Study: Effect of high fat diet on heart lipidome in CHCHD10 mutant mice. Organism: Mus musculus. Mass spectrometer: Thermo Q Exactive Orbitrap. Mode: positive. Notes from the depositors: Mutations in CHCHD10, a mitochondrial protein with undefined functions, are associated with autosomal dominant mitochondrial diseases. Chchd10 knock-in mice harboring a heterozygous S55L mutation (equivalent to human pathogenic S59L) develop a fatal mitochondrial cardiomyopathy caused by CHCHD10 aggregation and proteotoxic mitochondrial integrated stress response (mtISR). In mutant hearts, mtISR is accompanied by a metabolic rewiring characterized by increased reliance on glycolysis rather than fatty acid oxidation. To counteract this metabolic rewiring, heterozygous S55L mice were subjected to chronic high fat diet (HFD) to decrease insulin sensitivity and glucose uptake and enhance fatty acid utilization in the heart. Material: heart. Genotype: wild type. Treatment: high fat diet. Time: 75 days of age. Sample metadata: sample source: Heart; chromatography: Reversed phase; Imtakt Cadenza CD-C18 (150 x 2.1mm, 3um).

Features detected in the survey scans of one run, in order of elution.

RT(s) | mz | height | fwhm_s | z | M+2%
1407 | 937.8040 | 8.3e5 | 5 | 1 | -
1407 | 964.8349 | 7.8e5 | 6 | 1 | -
1407 | 1014.8484 | 7.4e5 | 10 | 1 | -
1407 | 936.8028 | 7.1e5 | 6 | - | -
1407 | 886.7866 | 5.9e5 | 16 | - | -
1407 | 854.7250 | 5.8e5 | 12 | - | -
1407 | 860.7691 | 5.8e5 | 14 | - | -
1407 | 647.6327 | 5.7e5 | 6 | - | -
1407 | 689.6435 | 3.9e5 | 10 | - | -
1407 | 694.7066 | 3.7e5 | 6 | - | -
1407 | 772.2737 | 3.5e5 | 19 | - | -
1407 | 606.5519 | 3.3e5 | 11 | - | -
1407 | 550.6280 | 3.1e5 | 12 | - | -
1407 | 695.0108 | 3.0e5 | 14 | - | -
1408 | 899.7083 | 1.2e6 | 26 | 1 | -
1408 | 949.7246 | 1.2e6 | 11 | 1 | -
1408 | 1028.8628 | 1.2e6 | 7 | 1 | -
1408 | 968.8216 | 1.1e6 | 14 | - | -
1408 | 986.8149 | 7.9e5 | 7 | 1 | -
1408 | 965.6978 | 5.9e5 | 5 | - | -
1408 | 618.5131 | 5.2e5 | 8 | - | -
1408 | 923.7104 | 5.0e5 | 6 | - | -
1408 | 833.7364 | 3.9e5 | 4 | - | -
1408 | 822.7528 | 3.9e5 | 21 | - | -
1408 | 597.4879 | 3.5e5 | 5 | - | -
1408 | 848.8060 | 3.4e5 | 8 | - | -
1408 | 877.7254 | 3.3e5 | 7 | - | -
1409 | 830.7221 | 5.2e6 | 11 | 1 | -
1409 | 871.7444 | 2.5e6 | 11 | - | -
1409 | 1020.7999 | 2.4e6 | 11 | 1 | -
1409 | 778.6911 | 2.2e6 | 12 | - | -
1409 | 1060.8650 | 1.6e6 | 13 | - | -
1409 | 662.9470 | 8.0e5 | 20 | 1 | -
1409 | 1002.8476 | 6.7e5 | 12 | 1 | -
1409 | 915.6810 | 4.0e5 | 7 | - | -
1409 | 825.6896 | 3.5e5 | 8 | - | -
1409 | 848.6813 | 3.2e5 | 7 | - | -
1410 | 876.8001 | 1.7e6 | 22 | - | -
1410 | 900.8012 | 1.4e6 | 19 | - | -
1410 | 792.5530 | 1.3e6 | 30 | - | -
1410 | 768.5526 | 1.3e6 | 31 | - | -
1410 | 806.5692 | 8.7e5 | 25 | - | -
1410 | 898.7865 | 8.3e5 | 11 | - | -
1410 | 391.2837 | 7.1e5 | 33 | - | -
1410 | 875.7890 | 6.6e5 | 25 | - | -
1410 | 1025.8967 | 5.7e5 | 10 | - | -
1410 | 744.5533 | 3.2e5 | 12 | - | -
1412 | 804.7070 | 2.0e6 | 18 | 1 | -
1412 | 984.8361 | 9.1e5 | 6 | - | -
1412 | 1026.9000 | 7.6e5 | 6 | - | -
1412 | 851.7891 | 4.5e5 | 19 | - | -
1412 | 752.7485 | 4.5e5 | 7 | - | -
1412 | 387.2525 | 4.3e5 | 8 | - | -
1412 | 617.4557 | 4.3e5 | 7 | - | -
1412 | 822.7890 | 3.5e5 | 7 | - | -
1413 | 1010.8495 | 1.9e6 | 14 | 1 | -
1413 | 1061.8689 | 1.4e6 | 14 | 1 | -
1413 | 962.8145 | 1.1e6 | 10 | - | -
1413 | 811.6024 | 1.1e6 | 37 | - | -
1413 | 575.4084 | 1.0e6 | 7 | - | -
1413 | 862.7474 | 7.6e5 | 10 | - | -
1413 | 331.1900 | 5.8e5 | 7 | - | -
1413 | 753.5806 | 5.1e5 | 6 | - | -
1413 | 977.8361 | 4.7e5 | 5 | - | -
1414 | 964.8095 | 5.0e6 | 10 | 1 | 33
1414 | 907.7254 | 4.6e6 | 10 | 1 | 27
1414 | 671.5022 | 3.5e6 | 6 | 1 | -
1414 | 740.6754 | 3.5e6 | 11 | 1 | -
1414 | 781.6120 | 3.5e6 | 8 | 1 | -
1414 | 535.3778 | 2.9e6 | 8 | 1 | -
1414 | 603.4403 | 2.6e6 | 8 | 1 | -
1414 | 866.7775 | 2.3e6 | 10 | 1 | 26
1414 | 467.3151 | 2.3e6 | 10 | 1 | -
1414 | 952.8002 | 2.3e6 | 6 | - | -
1414 | 924.7514 | 1.9e6 | 5 | - | -
1414 | 577.4247 | 1.8e6 | 10 | - | -
1414 | 455.3150 | 1.8e6 | 7 | 1 | -
1414 | 523.3777 | 1.7e6 | 11 | 1 | -
1414 | 399.2523 | 1.7e6 | 7 | 1 | -
1414 | 906.7540 | 1.6e6 | 24 | - | -
1414 | 659.5023 | 1.4e6 | 8 | 1 | -
1414 | 727.5652 | 1.3e6 | 8 | - | -
1414 | 532.4111 | 1.3e6 | 99 | - | -
1414 | 373.2366 | 9.9e5 | 6 | - | -
1414 | 767.5966 | 9.8e5 | 6 | - | -
1414 | 507.3467 | 9.2e5 | 7 | - | -
1414 | 831.6641 | 8.3e5 | 6 | - | -
1414 | 846.6834 | 7.0e5 | 6 | - | -
1414 | 327.3043 | 6.6e5 | 6 | - | -
1414 | 623.5028 | 6.6e5 | 7 | - | -
1414 | 481.3310 | 6.2e5 | 8 | - | -
1414 | 667.6176 | 6.0e5 | 5 | - | -
1414 | 643.4713 | 5.8e5 | 8 | - | -
1414 | 685.5173 | 5.7e5 | 6 | - | -
1414 | 836.7686 | 4.9e5 | 7 | - | -
1415 | 892.7947 | 6.5e6 | 10 | 1 | 28
1415 | 885.6713 | 5.9e6 | 8 | 1 | 25
1415 | 936.7792 | 3.5e6 | 10 | - | -
1415 | 713.5495 | 3.3e6 | 10 | 1 | 18
1415 | 944.8229 | 3.2e6 | 8 | 1 | -
